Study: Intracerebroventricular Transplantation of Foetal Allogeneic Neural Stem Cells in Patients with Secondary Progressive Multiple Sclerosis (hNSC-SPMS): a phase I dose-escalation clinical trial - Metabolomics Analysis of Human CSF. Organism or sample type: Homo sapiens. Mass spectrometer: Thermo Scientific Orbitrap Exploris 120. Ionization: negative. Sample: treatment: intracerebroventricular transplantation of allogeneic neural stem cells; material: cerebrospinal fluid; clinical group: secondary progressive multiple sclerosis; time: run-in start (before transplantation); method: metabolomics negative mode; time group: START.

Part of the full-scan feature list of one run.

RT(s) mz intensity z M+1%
46 712.935 5.4e5 - -
46 646.877 4.1e5 - -
46 495.946 2.7e5 - -
46 730.896 2.4e5 1 60
46 746.422 2.2e5 - -
46 127.038 2.0e5 - -
46 863.865 1.6e5 - -
47 692.938 7.3e5 1 71
47 411.991 7.1e5 1 18
47 591.947 7.0e5 1 26
47 810.883 6.0e5 - -
47 664.926 5.4e5 - -
47 606.942 4.0e5 - -
47 673.950 4.0e5 - -
47 630.960 3.9e5 - -
47 611.437 3.0e5 - -
47 708.940 2.6e5 - -
47 529.940 2.5e5 - -
47 859.900 2.5e5 - -
47 803.959 2.2e5 - -
47 566.948 2.1e5 - -
47 885.960 2.0e5 - -
47 695.894 2.0e5 - -
47 633.956 1.8e5 - -
47 761.923 1.8e5 - -
47 782.958 1.8e5 - -
47 789.879 1.7e5 - -
47 480.991 1.7e5 - -
47 835.939 1.5e5 - -
47 463.969 1.4e5 - -
47 218.950 1.2e5 - -
47 616.944 1.1e5 - -
47 630.932 6.9e5 - -
47 746.928 3.4e5 - -
47 734.442 3.2e5 - -
47 716.900 3.1e5 - -
47 278.986 2.9e5 - -
47 758.909 2.7e5 - -
47 966.959 2.6e5 - -
47 818.899 2.4e5 - -
47 512.987 2.3e5 - -
47 778.934 2.3e5 - -
47 347.020 2.3e5 - -
47 561.981 2.0e5 - -
47 652.916 2.0e5 - -
47 860.938 1.9e5 - -
47 760.885 1.7e5 - -
47 645.936 1.6e5 - -
47 225.025 1.6e5 - -
47 904.866 1.6e5 - -
47 924.863 1.3e5 - -
47 504.971 6.1e5 2 32
47 550.946 4.9e5 - -
47 570.942 4.8e5 - -
47 724.916 4.2e5 - -
47 892.887 4.0e5 - -
47 562.926 3.9e5 - -
47 618.923 3.3e5 - -
47 854.910 3.3e5 - -
47 820.916 2.6e5 - -
47 818.871 2.4e5 - -
47 844.878 1.7e5 - -
47 888.922 1.3e5 - -
47 577.949 9.9e5 - -
47 671.933 7.0e5 - -
47 632.949 6.2e5 - -
47 778.992 5.4e5 - -
47 908.918 4.6e5 1 43
47 623.923 4.1e5 - -
47 738.914 3.6e5 - -
47 587.476 3.4e5 - -
47 614.958 3.3e5 - -
47 369.980 2.6e5 - -
47 847.921 2.5e5 - -
47 615.908 2.4e5 - -
47 741.927 2.3e5 - -
47 674.452 2.3e5 - -
47 811.889 2.2e5 - -
47 713.436 2.0e5 - -
47 696.960 2.0e5 - -
47 487.931 1.8e5 - -
47 213.086 1.1e5 - -
48 656.997 1.5e6 1 20
48 786.922 1.4e6 1 25
48 639.956 1.3e6 - -
48 762.961 1.2e6 1 22
48 586.974 1.1e6 - -
48 868.925 9.5e5 1 29
48 606.970 9.4e5 - -
48 659.952 8.8e5 - -
48 545.973 8.6e5 - -
48 611.943 6.6e5 - -
48 493.994 6.6e5 - -
48 700.954 6.3e5 - -
48 745.920 5.0e5 - -
48 620.968 4.9e5 - -
48 705.926 4.8e5 - -
48 683.914 4.8e5 - -
48 685.931 4.7e5 - -
48 753.936 4.6e5 2 47
48 688.973 4.6e5 - -
48 741.956 4.3e5 - -
48 827.922 4.2e5 - -
48 553.988 3.9e5 - -
48 726.933 3.8e5 - -
48 594.990 3.5e5 - -
48 567.006 3.5e5 - -
48 798.903 3.1e5 - -
48 799.910 3.0e5 - -
48 688.945 2.8e5 - -
48 815.943 2.8e5 - -
48 124.002 2.7e5 - -
48 558.455 2.6e5 - -
48 802.896 2.6e5 - -
48 729.975 2.6e5 - -
48 729.946 2.6e5 - -
48 640.936 2.5e5 - -
48 755.953 2.3e5 - -
48 600.464 2.3e5 - -
48 894.901 2.2e5 - -
48 625.940 2.2e5 - -
48 664.419 2.1e5 - -
48 749.945 1.9e5 - -
48 532.955 1.9e5 - -
48 859.871 1.8e5 - -
48 707.943 1.8e5 - -
48 974.889 1.7e5 - -
48 519.971 1.6e5 - -
48 936.913 1.6e5 - -
48 678.922 1.5e5 - -
48 742.457 1.5e5 - -
48 871.881 1.3e5 - -
48 633.036 1.3e6 1 23
48 696.989 1.1e6 - -
48 647.972 7.0e5 - -
48 844.964 6.7e5 - -
48 627.976 6.7e5 - -
48 733.940 6.5e5 1 39
48 884.956 5.9e5 - -
48 721.959 5.4e5 - -
48 579.967 5.1e5 2 38
48 320.997 5.1e5 - -
48 668.977 4.7e5 2 54
48 774.941 4.6e5 2 52
48 950.928 4.4e5 - -
48 806.919 3.7e5 - -
48 659.925 3.6e5 - -
48 661.970 3.4e5 - -
48 647.944 3.3e5 - -
48 839.904 3.2e5 - -
48 619.453 3.1e5 - -
48 767.933 2.9e5 - -
48 693.440 2.9e5 - -
48 649.010 2.6e5 - -
48 227.101 2.6e5 - -
48 681.460 2.6e5 - -
48 880.907 2.5e5 - -
48 701.456 2.5e5 - -
48 832.895 2.1e5 - -
48 471.034 2.1e5 - -
48 470.988 2.1e5 - -
48 814.906 2.1e5 - -
48 806.987 1.9e5 - -
48 635.991 1.9e5 - -
48 860.995 1.7e5 - -
48 740.004 1.7e5 - -
48 654.893 1.7e5 - -
48 650.899 1.4e5 - -
48 346.974 1.3e5 - -
48 724.984 3.7e5 - -
48 720.921 3.6e5 - -
48 700.926 3.5e5 - -
48 926.967 3.5e5 - -
48 709.979 3.2e5 - -
48 654.921 3.0e5 - -
48 607.472 2.9e5 - -
48 576.952 2.7e5 - -
48 712.906 2.6e5 - -
48 587.953 2.4e5 - -
48 635.963 2.3e5 - -
48 702.971 2.0e5 - -
48 686.432 1.9e5 - -
48 808.936 1.9e5 - -
48 691.903 1.8e5 - -
48 876.914 1.7e5 - -
48 510.980 1.3e5 - -
48 485.003 6.4e5 - -
48 403.000 6.4e5 - -
48 640.458 3.6e5 - -
48 524.996 3.5e5 - -
48 638.919 3.2e5 - -
48 509.944 2.9e5 - -
48 753.908 2.8e5 - -
48 585.937 2.6e5 - -
48 655.958 2.5e5 - -
48 648.473 2.5e5 - -
48 599.934 2.4e5 - -
48 565.940 2.1e5 - -
48 577.921 2.0e5 - -
48 534.942 1.7e5 - -
48 523.001 1.6e5 - -
48 552.991 1.3e5 - -
48 705.898 1.3e5 - -
48 248.986 1.2e5 - -
49 508.964 6.9e5 - -
49 541.920 2.1e5 - -
49 524.938 2.0e5 - -
49 241.056 1.3e5 - -
49 452.938 1.2e5 - -
49 842.888 1.2e5 - -
49 594.903 1.2e5 - -
49 518.910 1.2e5 - -
49 434.949 1.2e6 - -
49 678.882 1.8e5 - -
49 638.890 1.6e5 - -
49 714.864 1.5e5 - -
49 474.941 8.1e5 - -
49 156.991 6.1e5 - -
49 344.958 6.1e5 - -
49 384.951 3.8e5 - -
49 532.926 3.2e5 - -
49 507.927 2.6e5 - -
49 74.025 1.7e5 - -
50 215.033 1.0e6 - -
50 262.955 5.7e5 - -
50 217.030 3.5e5 - -
50 302.948 3.2e5 - -
50 450.923 3.0e5 - -
50 173.009 2.8e5 - -
50 94.981 2.7e5 - -
50 752.841 1.9e5 - -
50 526.897 1.8e5 - -
50 556.887 1.7e5 - -
50 142.999 1.6e5 - -
50 662.852 1.5e5 - -
50 330.943 1.4e5 - -
50 145.098 1.2e5 - -
50 135.030 1.1e5 - -
50 113.993 1.0e5 - -
50 114.980 1.0e5 - -
50 145.062 9.5e4 - -
50 768.815 8.9e4 - -
50 702.844 7.1e4 - -
50 352.945 1.4e6 1 10
50 392.938 9.5e5 1 7
50 226.996 4.7e5 - -
50 420.933 4.3e5 - -
50 498.902 4.1e5 - -
50 208.986 3.8e5 - -
50 604.867 3.0e5 - -
50 670.839 2.9e5 - -
50 460.925 2.6e5 - -
50 490.915 2.3e5 - -
50 304.940 2.3e5 - -
50 628.828 1.9e5 - -
50 710.831 1.8e5 - -
50 776.803 1.4e5 - -
50 248.939 1.3e5 - -
50 632.862 1.3e5 - -
50 300.953 1.3e5 - -
50 435.952 1.3e5 - -
50 644.802 1.2e5 - -
50 492.907 1.0e5 - -
50 882.767 1.0e5 - -
50 104.954 9.7e4 - -
50 436.907 9.0e4 - -
50 488.920 7.3e4 - -
50 458.910 6.8e5 - -
50 272.958 6.1e5 - -
50 416.899 5.1e5 - -
50 564.874 4.2e5 - -
50 588.835 3.7e5 - -
50 173.104 3.6e5 - -
50 338.930 3.6e5 - -
50 522.863 3.1e5 - -
50 612.797 3.1e5 - -
50 368.919 3.0e5 - -
50 378.922 2.6e5 - -
50 474.884 1.9e5 - -
50 546.825 1.7e5 - -
50 734.792 1.6e5 - -
50 718.761 1.6e5 - -
50 296.919 1.6e5 - -
50 604.809 1.4e5 - -
50 694.799 1.4e5 - -
50 580.848 1.4e5 - -
50 550.858 1.3e5 - -
50 514.876 1.3e5 - -
50 652.789 1.3e5 - -
50 484.886 1.2e5 - -
50 326.966 1.2e5 - -
50 686.812 1.1e5 - -
50 824.725 1.0e5 - -
50 628.771 9.6e4 - -
50 620.841 9.3e4 - -
50 370.935 9.3e4 - -
50 800.764 9.2e4 - -
50 734.735 9.1e4 - -
50 758.753 8.2e4 - -
50 367.882 7.8e4 - -
50 540.830 7.8e4 - -
50 152.978 7.6e4 - -
50 856.730 6.8e4 - -
50 190.955 5.7e5 - -
50 400.868 3.4e5 - -
50 506.832 1.9e5 - -
50 408.912 1.7e5 - -
50 432.873 1.5e5 - -
50 498.845 1.5e5 - -
50 450.897 1.2e5 - -
50 362.891 1.1e5 - -
50 538.837 1.1e5 - -
50 402.884 9.2e4 - -
50 288.932 8.1e4 - -
50 176.984 6.9e4 - -
50 406.917 6.5e4 - -
51 270.942 1.4e6 - -
51 310.935 1.1e6 1 6
51 376.907 7.5e5 1 7
51 244.963 4.3e5 - -
51 482.871 3.9e5 - -
51 286.916 3.4e5 - -
51 268.924 3.0e5 - -
51 262.929 2.9e5 - -
51 294.904 2.3e5 - -
51 440.861 1.7e5 - -
51 444.894 1.7e5 - -
51 140.978 1.3e5 - -
51 178.934 1.3e5 - -
51 416.842 8.9e4 - -
51 354.904 8.2e4 - -
51 162.960 1.1e6 - -
51 228.932 8.8e5 - -
51 220.945 3.8e5 - -
51 334.896 3.7e5 - -
51 188.939 3.7e5 - -
51 256.927 2.3e5 - -
51 326.909 2.2e5 - -
51 122.968 2.1e5 - -
51 328.901 2.0e5 - -
51 344.932 1.8e5 - -
51 244.906 1.8e5 - -
51 392.881 1.7e5 - -
51 368.893 1.7e5 - -
51 92.928 1.7e5 - -
51 410.904 1.6e5 - -
51 206.950 1.3e5 - -
51 144.975 1.1e5 - -
51 220.919 1.1e5 - -
51 246.898 1.1e5 - -
51 230.947 1.0e5 - -
51 182.923 8.7e4 - -
51 222.937 4.3e5 - -
51 434.865 1.2e5 - -
51 264.926 1.1e5 - -
51 312.914 1.0e5 - -
51 350.870 8.5e4 - -
51 206.929 7.9e4 - -
51 184.968 7.5e4 - -
51 166.957 7.5e4 - -
51 208.921 6.8e4 - -
52 180.926 2.5e5 - -
52 94.925 1.2e5 - -
52 93.021 1.2e5 - -
52 74.962 2.1e5 - -
52 224.934 1.4e5 - -
52 156.965 1.1e5 - -
52 129.019 7.1e4 - -
53 180.067 1.2e6 - -
53 151.026 3.4e5 - -
53 135.031 1.9e5 - -
53 262.070 1.4e5 - -
53 202.049 7.8e4 - -
54 243.062 7.5e5 1 8
54 279.039 2.7e5 - -
54 131.071 2.5e5 - -
54 281.036 8.3e4 - -
54 290.945 7.0e4 - -
54 78.919 3.7e5 - -
54 212.090 5.9e5 1 8
54 170.080 3.1e5 - -
54 115.040 2.5e5 - -
54 91.022 1.7e5 - -
54 198.075 1.6e5 - -
54 252.083 1.4e5 - -
54 188.046 1.3e5 - -
54 101.061 9.9e4 - -
54 96.970 1.6e5 - -
54 241.012 1.0e5 - -
55 135.895 1.1e5 - -
56 121.030 1.0e5 1 12
56 134.895 9.0e5 - -
56 136.892 2.9e5 - -
56 193.963 8.4e4 - -
57 115.076 9.5e4 - -
57 194.906 5.4e5 - -
58 93.021 1.2e5 - -
58 203.023 1.1e5 - -
60 195.906 8.1e4 - -
62 74.025 1.7e5 - -
